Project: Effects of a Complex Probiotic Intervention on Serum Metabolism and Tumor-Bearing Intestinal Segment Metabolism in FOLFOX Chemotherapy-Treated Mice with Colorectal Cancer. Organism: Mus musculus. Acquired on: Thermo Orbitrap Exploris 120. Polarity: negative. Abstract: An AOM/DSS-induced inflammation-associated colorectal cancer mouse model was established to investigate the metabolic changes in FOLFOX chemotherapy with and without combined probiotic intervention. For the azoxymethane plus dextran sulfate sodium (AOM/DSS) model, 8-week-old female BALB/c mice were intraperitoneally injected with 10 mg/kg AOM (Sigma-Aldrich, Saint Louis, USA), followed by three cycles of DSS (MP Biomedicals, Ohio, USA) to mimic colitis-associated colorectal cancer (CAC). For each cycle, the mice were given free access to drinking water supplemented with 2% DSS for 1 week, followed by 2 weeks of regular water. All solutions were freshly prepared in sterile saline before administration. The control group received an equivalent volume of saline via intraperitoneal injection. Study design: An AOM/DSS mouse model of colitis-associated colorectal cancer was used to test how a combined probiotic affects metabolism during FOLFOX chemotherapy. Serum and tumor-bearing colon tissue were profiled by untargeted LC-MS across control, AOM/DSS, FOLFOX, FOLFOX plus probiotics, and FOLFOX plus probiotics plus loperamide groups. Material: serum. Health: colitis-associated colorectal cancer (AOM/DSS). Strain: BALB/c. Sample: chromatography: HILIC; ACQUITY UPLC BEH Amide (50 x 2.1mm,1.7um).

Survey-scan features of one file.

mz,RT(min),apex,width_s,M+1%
610.335,2.27,6.3e4,4,-
393.263,2.27,4.2e4,6,-
841.577,2.27,4.2e4,4,-
171.831,2.27,3.6e4,9,-
265.043,2.27,3.2e4,3,-
137.010,2.27,2.3e4,9,-
846.617,2.27,2.2e4,8,-
212.111,2.27,1.9e4,8,-
246.096,2.27,1.9e4,14,-
209.948,2.28,4.8e5,15,-
249.185,2.28,7.6e4,5,-
257.102,2.28,6.5e4,3,-
211.946,2.28,6.5e4,16,-
570.375,2.28,5.3e4,3,-
385.185,2.28,3.0e4,3,-
320.098,2.28,2.9e4,4,-
399.165,2.28,2.7e4,6,-
213.882,2.28,2.1e4,4,-
190.858,2.30,8.9e4,12,-
697.355,2.30,8.5e4,4,-
192.855,2.30,6.4e4,11,-
346.140,2.30,4.2e4,4,-
164.035,2.30,2.4e4,8,-
556.360,2.31,1.4e5,3,-
263.164,2.31,6.3e4,5,-
162.023,2.31,2.5e4,4,-
248.059,2.31,2.4e4,3,-
307.154,2.32,1.3e5,5,19
271.191,2.32,1.1e5,8,-
309.170,2.32,4.2e4,7,-
255.246,2.32,4.0e4,10,-
357.213,2.32,4.0e4,3,-
302.081,2.32,2.4e4,3,-
216.981,2.33,3.0e5,5,-
145.014,2.33,1.2e5,5,-
843.657,2.33,1.0e5,3,52
137.024,2.33,6.5e4,5,-
274.104,2.33,4.6e4,16,-
163.014,2.33,2.0e4,9,-
230.996,2.35,1.3e6,3,9
252.978,2.35,6.6e4,3,-
276.077,2.35,5.0e4,10,-
357.135,2.35,4.7e4,3,-
268.952,2.35,3.7e4,4,-
194.045,2.35,3.5e4,5,-
119.976,2.35,2.7e4,20,-
241.144,2.35,2.6e4,5,-
387.201,2.35,2.6e4,3,-
175.035,2.35,2.5e4,6,-
182.003,2.35,2.0e4,4,-
281.268,2.35,1.9e4,13,-
277.073,2.36,2.2e5,10,10
267.159,2.36,9.3e4,6,17
227.103,2.36,4.3e4,4,-
345.137,2.36,3.7e4,4,-
205.028,2.36,2.6e4,13,-
269.175,2.37,4.3e5,5,13
686.329,2.37,1.5e5,3,32
223.170,2.37,6.9e4,5,-
555.153,2.37,1.9e4,4,-
662.329,2.39,2.0e5,3,38
642.361,2.39,1.2e5,3,30
432.184,2.39,7.2e4,4,-
388.194,2.39,6.4e4,3,-
325.201,2.39,2.8e4,5,-
186.077,2.39,2.6e4,7,-
323.185,2.39,2.3e4,4,-
257.175,2.40,2.9e5,6,14
222.951,2.40,3.6e4,15,-
147.066,2.40,2.6e4,11,-
192.958,2.40,2.5e4,25,-
246.087,2.40,2.3e4,7,-
141.016,2.41,1.6e6,6,-
283.077,2.41,9.1e5,6,9
256.058,2.41,2.1e5,6,15
364.212,2.41,6.0e4,3,-
295.154,2.41,5.3e4,4,-
220.082,2.41,2.7e4,8,-
188.082,2.42,1.1e6,5,11
638.329,2.42,1.8e5,4,40
251.078,2.42,1.2e5,5,-
614.329,2.42,1.1e5,3,-
386.200,2.42,9.2e4,4,-
224.803,2.42,2.7e4,12,-
225.795,2.42,2.6e4,12,-
343.119,2.42,2.1e4,3,-
215.032,2.43,4.0e5,10,7
525.033,2.43,8.8e4,4,-
262.012,2.43,4.9e4,4,-
319.139,2.43,4.5e4,3,-
222.098,2.43,3.9e4,4,-
144.103,2.43,3.9e4,4,-
273.090,2.43,3.9e4,3,-
309.170,2.43,3.8e4,5,-
175.097,2.43,3.5e4,4,-
265.180,2.43,1.9e4,4,-
242.051,2.45,3.7e5,9,7
643.287,2.45,3.4e5,3,-
285.093,2.45,1.5e5,4,-
261.087,2.45,9.2e4,4,21
136.863,2.45,7.6e4,33,-
236.078,2.45,7.5e4,4,-
258.074,2.45,5.8e4,4,-
367.104,2.45,2.8e4,7,-
192.052,2.45,1.9e4,4,-
253.092,2.46,5.7e5,4,9
130.050,2.46,4.3e5,4,-
109.040,2.46,3.7e5,13,-
193.071,2.46,3.2e5,4,-
132.867,2.46,2.6e5,34,-
206.049,2.46,2.2e5,4,-
134.865,2.46,2.1e5,22,-
704.265,2.46,1.8e5,3,-
384.184,2.46,1.2e5,3,-
255.159,2.46,8.6e4,9,-
291.088,2.46,8.0e4,3,-
217.877,2.46,3.7e4,10,-
172.957,2.46,2.9e4,30,-
299.073,2.46,2.7e4,5,-
244.896,2.46,2.5e4,10,-
185.154,2.46,2.0e4,18,-
226.800,2.46,1.9e4,10,-
599.319,2.47,3.8e5,3,-
537.233,2.47,1.7e5,3,-
336.071,2.47,6.9e4,3,-
188.092,2.47,6.4e4,4,-
202.108,2.47,4.9e4,3,-
270.109,2.47,4.7e4,4,-
229.048,2.47,4.6e4,4,-
166.036,2.47,2.8e4,3,-
261.007,2.48,7.6e4,6,-
515.240,2.48,4.4e4,3,-
595.287,2.49,1.8e6,3,30
429.082,2.49,1.9e5,3,-
492.077,2.49,6.9e4,3,-
491.336,2.49,3.4e4,8,-
568.266,2.51,2.4e4,6,-
643.287,2.52,1.5e6,2,32
647.318,2.52,1.2e5,2,-
359.150,2.52,7.2e4,4,-
237.097,2.52,2.9e4,3,-
701.290,2.53,6.7e5,4,-
704.264,2.53,4.6e5,3,-
717.263,2.53,3.5e5,2,-
123.902,2.53,3.4e5,6,-
165.005,2.53,2.7e5,4,-
139.026,2.53,2.7e5,4,-
720.238,2.53,2.5e5,4,-
803.309,2.53,2.3e5,2,-
140.010,2.53,2.1e5,4,-
267.993,2.53,1.8e5,4,-
212.023,2.53,1.5e5,3,-
184.012,2.53,1.4e5,4,-
204.030,2.53,1.1e5,6,-
97.004,2.53,7.6e4,4,-
389.020,2.53,7.3e4,4,-
299.185,2.53,6.8e4,3,-
401.180,2.53,6.3e4,4,-
170.833,2.53,5.8e4,4,-
544.266,2.53,5.6e4,8,-
254.114,2.53,5.5e4,2,-
399.165,2.53,5.1e4,4,-
283.967,2.53,4.1e4,4,-
489.971,2.53,3.7e4,3,-
135.970,2.53,3.5e4,5,-
473.998,2.53,3.1e4,3,-
260.088,2.53,3.1e4,6,-
242.220,2.53,2.9e4,27,-
311.185,2.53,2.9e4,5,-
469.160,2.53,2.7e4,4,-
203.988,2.53,2.4e4,10,-
267.090,2.53,2.3e4,19,-
211.133,2.53,2.2e4,4,-
214.832,2.53,2.0e4,12,-
109.040,2.54,4.7e5,5,6
358.168,2.54,3.8e5,4,23
112.985,2.54,3.3e5,4,-
327.216,2.54,3.2e5,4,18
106.041,2.54,2.5e5,32,-
75.008,2.54,2.4e5,9,-
73.029,2.54,2.1e5,4,-
96.020,2.54,1.6e5,4,-
314.064,2.54,1.4e5,12,-
194.905,2.54,1.2e5,4,-
99.028,2.54,1.0e5,10,-
197.807,2.54,9.6e4,4,-
95.025,2.54,8.7e4,20,-
229.065,2.54,8.0e4,9,-
200.042,2.54,8.0e4,6,-
255.821,2.54,6.7e4,4,-
157.036,2.54,6.5e4,6,-
404.994,2.54,6.2e4,3,-
160.040,2.54,6.2e4,6,-
297.170,2.54,5.7e4,4,-
223.027,2.54,4.8e4,6,-
390.212,2.54,4.6e4,4,-
281.255,2.54,4.3e4,4,-
126.905,2.54,4.3e4,10,-
168.835,2.54,4.1e4,4,-
300.951,2.54,3.8e4,4,-
